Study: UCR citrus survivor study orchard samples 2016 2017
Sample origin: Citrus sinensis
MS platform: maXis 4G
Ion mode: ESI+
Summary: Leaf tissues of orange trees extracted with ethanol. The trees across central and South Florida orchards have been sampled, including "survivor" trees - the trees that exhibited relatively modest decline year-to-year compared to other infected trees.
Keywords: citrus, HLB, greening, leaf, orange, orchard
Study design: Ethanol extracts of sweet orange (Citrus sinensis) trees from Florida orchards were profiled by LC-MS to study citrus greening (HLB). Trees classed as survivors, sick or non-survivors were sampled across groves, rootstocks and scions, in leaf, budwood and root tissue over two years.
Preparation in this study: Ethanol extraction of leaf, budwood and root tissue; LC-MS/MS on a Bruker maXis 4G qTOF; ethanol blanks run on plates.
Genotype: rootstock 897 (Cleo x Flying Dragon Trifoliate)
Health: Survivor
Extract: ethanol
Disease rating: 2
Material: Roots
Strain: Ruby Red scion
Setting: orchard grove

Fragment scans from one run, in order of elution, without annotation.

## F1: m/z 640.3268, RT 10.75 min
mass/charge	121.027	166.050	175.039	203.070	204.074	266.158	328.192	396.254	397.253	640.328
Int.	0.11	0.60	0.04	0.24	0.06	0.05	0.10	0.55	0.09	1.00

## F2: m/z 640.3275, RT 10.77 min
mass/charge	80.949	121.026	150.058	166.049	167.052	203.072	234.112	396.252	397.257	640.328
Int.	0.08	0.12	0.09	0.39	0.11	0.33	0.08	0.85	0.22	1.00

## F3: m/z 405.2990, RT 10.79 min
mass/charge	174.947	199.094	257.013	268.058	283.067	301.815	330.816	331.295	335.162	405.303
Int.	0.08	0.09	0.08	0.08	0.07	0.09	0.10	0.09	0.09	1.00

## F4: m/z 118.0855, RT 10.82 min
mass/charge	76.933	92.949	94.936	94.960	112.954	118.084
Int.	0.19	0.05	0.09	0.07	0.05	1.00

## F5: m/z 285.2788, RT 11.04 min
mass/charge	84.960	108.095	116.975	117.094	238.883	251.908	261.888	279.870	279.905	283.255
Int.	0.39	0.45	0.57	0.35	0.43	0.36	1.00	0.42	0.47	0.67

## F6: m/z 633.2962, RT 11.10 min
mass/charge	232.114	250.156	310.107	311.114	338.102	339.103	340.116	587.251	588.254	633.297
Int.	0.08	0.16	0.32	0.09	0.66	0.22	0.16	1.00	0.27	0.98

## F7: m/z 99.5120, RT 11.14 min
mass/charge	78.998	88.005	88.022	97.008
Int.	0.24	0.36	0.31	1.00

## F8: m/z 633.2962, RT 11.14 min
mass/charge	250.155	310.105	311.110	338.102	339.109	340.116	587.253	588.260	589.271	633.297
Int.	0.31	0.29	0.11	0.81	0.14	0.07	0.48	0.26	0.07	1.00

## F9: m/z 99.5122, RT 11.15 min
mass/charge	85.285	88.506	97.010	98.011	99.514
Int.	0.20	0.23	1.00	0.57	0.77

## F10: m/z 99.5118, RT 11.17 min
mass/charge	84.943	88.005	97.010	98.003
Int.	0.17	0.65	1.00	0.25

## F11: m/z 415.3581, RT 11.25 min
mass/charge	117.069	227.013	394.748	395.748	396.227	398.283	403.748	404.245	405.731	415.360
Int.	0.25	0.19	1.00	0.22	0.20	0.17	0.65	0.16	0.24	0.96

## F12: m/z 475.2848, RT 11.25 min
mass/charge	163.152	257.081	259.096	271.130	286.117	313.145	314.145	472.268	472.761	475.282
Int.	0.11	0.16	0.14	0.09	0.10	0.43	0.17	0.09	0.09	1.00

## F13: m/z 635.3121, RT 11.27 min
mass/charge	252.176	253.164	310.104	311.087	338.103	587.252	589.275	590.253	633.293	635.310
Int.	0.31	0.15	0.34	0.13	0.79	0.20	0.76	0.17	0.36	1.00

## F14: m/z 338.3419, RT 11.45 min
mass/charge	109.099	144.079	170.153	234.151	282.262	303.313	321.312	330.720	335.786	338.345
Int.	0.18	0.10	0.11	0.09	0.08	0.10	0.14	0.10	0.08	1.00

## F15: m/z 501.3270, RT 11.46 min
mass/charge	220.110	234.127	235.135	236.140	250.159	251.163
Int.	0.09	0.11	0.13	0.05	1.00	0.18

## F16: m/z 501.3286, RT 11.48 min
mass/charge	220.112	223.148	235.133	250.159	250.211	251.164	394.747	454.709	484.318	499.280
Int.	0.13	0.11	0.27	1.00	0.06	0.24	0.07	0.06	0.06	0.06

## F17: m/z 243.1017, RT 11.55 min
mass/charge	145.069	156.985	175.033	185.038	187.110	200.089	201.054	221.942	241.233	243.103
Int.	0.18	0.17	0.17	0.17	0.16	0.22	0.29	0.20	0.20	1.00

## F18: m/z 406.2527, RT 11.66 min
mass/charge	97.026	145.047	385.739	386.474	386.740	394.745	395.240	395.744	396.238	406.252
Int.	0.34	0.19	0.64	0.17	0.36	1.00	0.40	0.51	0.24	0.16

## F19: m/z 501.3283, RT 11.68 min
mass/charge	190.905	234.131	235.133	236.136	250.159	251.163
Int.	0.04	0.19	0.15	0.05	1.00	0.27

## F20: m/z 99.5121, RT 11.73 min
mass/charge	88.003	97.007	98.008	99.512
Int.	0.67	0.80	0.32	1.00

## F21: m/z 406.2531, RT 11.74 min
mass/charge	145.047	384.258	385.739	386.240	386.739	387.245	394.745	395.249	395.748	406.254
Int.	0.31	0.25	1.00	0.59	0.68	0.37	0.99	0.79	0.33	0.37

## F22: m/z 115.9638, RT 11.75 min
mass/charge	92.947	115.964
Int.	0.36	1.00

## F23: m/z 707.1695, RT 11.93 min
mass/charge	193.008	225.053	228.064	285.003	299.064	373.103	421.134	448.116	514.057	707.168
Int.	0.04	0.05	0.04	0.05	0.06	0.09	0.05	0.07	0.04	1.00

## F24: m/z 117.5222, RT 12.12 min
mass/charge	76.934	93.954	94.943
Int.	0.38	0.20	1.00

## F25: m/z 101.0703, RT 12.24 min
mass/charge	98.008	101.070
Int.	0.13	1.00

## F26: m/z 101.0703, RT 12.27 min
mass/charge	98.007	101.071
Int.	0.26	1.00

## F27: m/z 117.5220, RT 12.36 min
mass/charge	76.932	94.945	104.015
Int.	0.31	1.00	0.45

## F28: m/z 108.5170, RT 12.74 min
mass/charge	106.014	108.519
Int.	0.19	1.00

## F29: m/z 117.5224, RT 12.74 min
mass/charge	94.939	105.019
Int.	0.95	1.00

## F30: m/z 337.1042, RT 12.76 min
mass/charge	113.060	225.136	254.121	260.090	277.177	291.112	296.307	335.101	335.174	337.105
Int.	0.11	0.08	0.06	0.10	0.11	0.10	0.08	0.07	0.10	1.00

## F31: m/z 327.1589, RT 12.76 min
mass/charge	90.976	228.893	238.878	239.073	243.882	251.886	261.897	279.904	280.905	285.108
Int.	0.34	0.44	0.46	0.55	0.58	0.35	1.00	0.43	0.40	0.62

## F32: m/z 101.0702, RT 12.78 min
mass/charge	98.002	101.070
Int.	0.05	1.00

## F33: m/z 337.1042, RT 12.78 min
mass/charge	80.946	149.057	162.908	167.913	211.133	251.908	306.877	311.877	318.767	337.101
Int.	0.07	0.06	0.10	0.08	0.08	0.06	0.13	0.08	0.07	1.00

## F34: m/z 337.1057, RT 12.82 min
mass/charge	107.947	184.890	184.984	189.077	221.073	224.189	252.001	294.142	310.077	337.105
Int.	0.08	0.07	0.06	0.06	0.10	0.06	0.07	0.08	0.15	1.00

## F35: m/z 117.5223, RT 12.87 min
mass/charge	74.937	76.932	94.943	104.019
Int.	1.00	0.83	0.52	0.97

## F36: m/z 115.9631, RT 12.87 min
mass/charge	74.936	115.964
Int.	0.04	1.00

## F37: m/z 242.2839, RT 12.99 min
mass/charge	90.976	97.102	130.057	156.991	163.038	184.896	187.037	189.051	214.079	242.281
Int.	0.11	0.08	0.12	0.08	0.07	0.11	0.11	0.24	0.09	1.00

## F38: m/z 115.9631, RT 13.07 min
mass/charge	92.946	115.963
Int.	0.21	1.00

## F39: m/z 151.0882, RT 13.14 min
mass/charge	109.062	109.079	122.085	123.090	133.078	134.081	136.097
Int.	0.56	0.51	0.41	0.53	1.00	0.46	0.37

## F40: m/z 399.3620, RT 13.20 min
mass/charge	97.065	109.927	110.057	133.099	190.896	205.037	338.148	352.796	397.289	399.359
Int.	0.15	0.14	0.16	0.12	0.45	0.12	0.12	0.14	0.26	1.00

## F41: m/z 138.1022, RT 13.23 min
mass/charge	96.068	116.962	134.984	136.103	138.104
Int.	0.09	0.10	0.11	0.09	1.00

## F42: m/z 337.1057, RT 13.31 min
mass/charge	127.074	135.016	155.165	184.886	185.117	243.049	276.076	335.181	335.227	337.107
Int.	0.10	0.10	0.11	0.19	0.09	0.10	0.12	0.16	0.15	1.00

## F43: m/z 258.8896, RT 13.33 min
mass/charge	90.976	108.078	118.989	190.126	217.975	229.049	243.067	244.070	257.103	257.127
Int.	0.90	0.41	0.27	0.33	0.29	1.00	0.44	0.26	0.31	0.42

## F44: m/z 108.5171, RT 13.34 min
mass/charge	80.935	97.009	107.013
Int.	0.16	1.00	0.18

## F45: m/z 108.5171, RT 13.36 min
mass/charge	107.015	108.516
Int.	0.16	1.00

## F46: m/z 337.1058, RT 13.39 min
mass/charge	107.964	121.106	123.040	143.068	154.932	182.059	202.065	208.917	310.068	337.109
Int.	0.11	0.14	0.12	0.09	0.09	0.11	0.13	0.18	0.09	1.00

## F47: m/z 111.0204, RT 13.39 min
mass/charge	88.004	92.007	97.010	98.008	100.014	100.854	101.017	106.015	106.896	107.012
Int.	0.37	0.08	1.00	0.30	0.12	0.10	0.09	0.76	0.08	0.21

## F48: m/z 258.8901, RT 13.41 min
mass/charge	90.974	125.979	132.993	134.075	193.054	198.964	201.052	229.053	230.049	243.069
Int.	0.99	0.26	0.27	0.26	0.23	0.31	0.33	1.00	0.41	0.28

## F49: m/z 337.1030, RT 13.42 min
mass/charge	82.945	138.054	176.091	183.907	190.901	252.872	260.092	264.841	276.226	337.106
Int.	0.19	0.10	0.10	0.09	0.11	0.09	0.11	0.10	0.17	1.00

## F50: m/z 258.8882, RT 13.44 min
mass/charge	90.975	167.071	202.023	202.087	205.051	227.065	228.884	229.051	257.155	257.251
Int.	1.00	0.40	0.40	0.40	0.69	0.40	0.37	0.51	0.43	0.37

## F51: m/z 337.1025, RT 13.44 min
mass/charge	82.946	162.043	168.172	184.881	277.096	278.209	297.336	325.093	335.188	337.107
Int.	0.07	0.07	0.10	0.06	0.08	0.07	0.12	0.11	0.08	1.00

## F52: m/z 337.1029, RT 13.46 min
mass/charge	178.897	191.899	193.082	199.011	219.934	237.098	269.000	290.879	296.334	298.856
Int.	1.00	0.81	1.00	0.62	0.72	0.94	0.78	0.94	0.69	0.94

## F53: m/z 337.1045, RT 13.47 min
mass/charge	85.103	148.935	151.105	154.160	175.097	191.912	195.133	335.148	335.329	337.105
Int.	0.12	0.09	0.09	0.09	0.07	0.10	0.10	0.08	0.08	1.00

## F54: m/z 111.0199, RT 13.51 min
mass/charge	84.994	88.005	97.010	98.007	99.007	100.009	101.061	106.014	109.015	111.023
Int.	0.04	0.18	1.00	0.19	0.07	0.05	0.07	0.47	0.07	0.08

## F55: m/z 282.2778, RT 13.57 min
mass/charge	95.088	111.118	147.001	186.006	221.225	233.902	240.271	261.891	279.908	282.275
Int.	0.17	0.12	0.13	0.13	0.13	0.14	0.39	0.22	0.12	1.00

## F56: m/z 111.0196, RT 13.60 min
mass/charge	88.005	89.003	89.061	96.064	97.009	106.014	109.019	111.022
Int.	0.29	0.13	0.06	0.08	1.00	0.43	0.11	0.06

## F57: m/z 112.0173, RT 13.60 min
mass/charge	88.002	96.988	97.010	98.006	100.008	105.998	106.015	107.012	109.018	110.016
Int.	0.17	0.11	1.00	0.22	0.26	0.16	0.48	0.17	0.19	0.26

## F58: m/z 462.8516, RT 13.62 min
mass/charge	80.949	90.975	158.965	226.924	226.951	262.872	325.097	388.997	416.830	461.026
Int.	0.15	0.26	0.82	0.14	1.00	0.15	0.13	0.18	0.13	0.13

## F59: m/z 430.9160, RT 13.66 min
mass/charge	90.976	158.960	181.079	184.880	226.952	227.950	333.104	338.104	428.246	429.046
Int.	0.29	0.21	0.09	0.10	1.00	0.17	0.10	0.10	0.11	0.10

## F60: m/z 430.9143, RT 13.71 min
mass/charge	80.949	90.979	147.003	158.962	190.900	226.951	230.848	262.085	296.866	429.231
Int.	0.14	0.31	0.11	0.54	0.17	1.00	0.14	0.15	0.13	0.12
